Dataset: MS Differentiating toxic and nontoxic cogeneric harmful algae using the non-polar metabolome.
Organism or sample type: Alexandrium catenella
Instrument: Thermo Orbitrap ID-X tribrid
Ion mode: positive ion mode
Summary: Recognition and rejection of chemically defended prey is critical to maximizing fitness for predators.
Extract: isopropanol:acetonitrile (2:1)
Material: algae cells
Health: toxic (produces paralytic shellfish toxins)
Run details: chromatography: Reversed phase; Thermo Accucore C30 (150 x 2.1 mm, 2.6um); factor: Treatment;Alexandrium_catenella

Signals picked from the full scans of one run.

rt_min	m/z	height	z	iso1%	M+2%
0.75	179.074	4.1e5	-	-	-
0.75	488.978	4.1e5	-	-	-
0.75	518.329	4.1e5	3	69	-
0.75	160.037	4.0e5	-	-	-
0.75	503.654	3.9e5	3	85	-
0.75	437.236	2.3e6	1	17	-
0.75	525.288	1.7e6	1	27	-
0.75	569.314	1.6e6	1	23	-
0.75	658.411	1.2e6	2	66	-
0.75	613.341	1.2e6	1	32	-
0.75	657.367	9.7e5	1	33	-
0.75	445.288	8.0e5	2	40	-
0.75	489.314	7.4e5	-	-	-
0.75	467.301	7.4e5	-	-	-
0.75	694.422	4.2e5	2	65	-
0.76	349.183	3.9e6	1	14	-
0.76	393.210	2.6e6	1	17	-
0.76	153.034	2.6e6	-	-	-
0.76	213.091	2.5e6	-	-	-
0.76	305.157	2.4e6	1	15	-
0.76	481.262	2.1e6	1	18	-
0.76	184.032	1.6e6	-	-	-
0.76	828.516	1.4e6	1	39	-
0.76	261.131	1.1e6	-	-	-
0.76	423.275	9.6e5	2	42	-
0.76	636.900	8.9e5	1	16	-
0.76	401.262	8.6e5	2	43	-
0.76	379.249	8.3e5	-	-	-
0.76	916.569	7.2e5	1	43	-
0.76	298.012	5.9e5	-	-	-
0.76	541.262	4.7e5	-	-	-
0.76	960.595	4.7e5	1	52	-
0.76	308.041	4.6e5	-	-	-
0.76	526.333	4.5e5	-	-	-
0.76	606.370	4.5e5	-	-	-
0.77	740.464	4.0e6	1	40	12
0.77	227.057	3.8e6	1	12	-
0.77	371.228	3.0e6	1	20	-
0.77	260.113	3.0e6	1	12	-
0.77	239.149	2.2e6	-	-	-
0.77	171.044	2.2e6	1	15	-
0.77	784.490	2.1e6	1	46	10
0.77	451.251	1.4e6	-	-	-
0.77	341.037	1.3e6	-	-	-
0.77	415.254	1.2e6	-	-	-
0.77	365.157	8.9e5	-	-	-
0.77	539.304	8.6e5	-	-	-
0.77	343.034	8.3e5	-	-	-
0.77	872.542	8.0e5	1	46	-
0.77	267.014	7.9e5	-	-	-
0.77	460.312	7.2e5	1	29	-
0.77	497.236	6.9e5	-	-	-
0.77	195.123	6.6e5	-	-	-
0.77	268.111	6.3e5	-	-	-
0.77	409.183	6.2e5	-	-	-
0.77	504.338	6.0e5	-	-	-
0.77	583.330	5.5e5	-	-	-
0.77	217.105	5.2e5	-	-	-
0.77	627.356	4.9e5	-	-	-
0.77	166.065	4.3e5	-	-	-
0.77	155.031	3.9e5	-	-	-
0.78	238.086	3.6e6	1	12	11
0.78	351.066	3.5e6	1	5	20
0.78	798.506	3.4e6	1	40	-
0.78	407.225	2.5e6	-	-	-
0.78	363.199	2.4e6	-	-	-
0.78	842.532	2.2e6	1	28	-
0.78	453.845	2.2e6	-	-	-
0.78	423.199	2.1e6	-	-	-
0.78	332.129	2.0e6	1	17	-
0.78	379.173	1.8e6	-	-	-
0.78	701.494	1.5e6	1	39	-
0.78	696.538	1.4e6	1	26	-
0.78	319.173	1.4e6	-	-	-
0.78	372.259	1.3e6	1	16	-
0.78	495.278	1.3e6	-	-	-
0.78	467.225	1.2e6	-	-	-
0.78	328.233	1.1e6	-	-	-
0.78	321.137	1.0e6	-	-	-
0.78	408.270	9.6e5	-	-	-
0.78	416.285	9.4e5	1	22	-
0.78	352.066	9.4e5	-	-	-
0.78	279.170	8.9e5	-	-	-
0.78	511.251	8.7e5	-	-	-
0.78	886.558	8.2e5	1	54	-
0.78	599.304	7.9e5	-	-	-
0.78	555.278	7.5e5	-	-	-
0.78	566.428	7.3e5	1	37	-
0.78	430.283	6.6e5	2	34	-
0.78	475.325	5.6e5	-	-	-
0.78	930.584	5.2e5	-	-	-
0.78	548.364	4.9e5	-	-	-
0.78	585.288	4.9e5	-	-	-
0.78	465.046	4.8e5	-	-	-
0.78	562.380	4.8e5	-	-	-
0.78	692.406	4.7e5	-	-	-
0.78	604.354	4.4e5	-	-	-
0.78	452.296	4.3e5	-	-	-
0.78	335.147	4.1e5	-	-	-
0.78	459.280	4.0e5	-	-	-
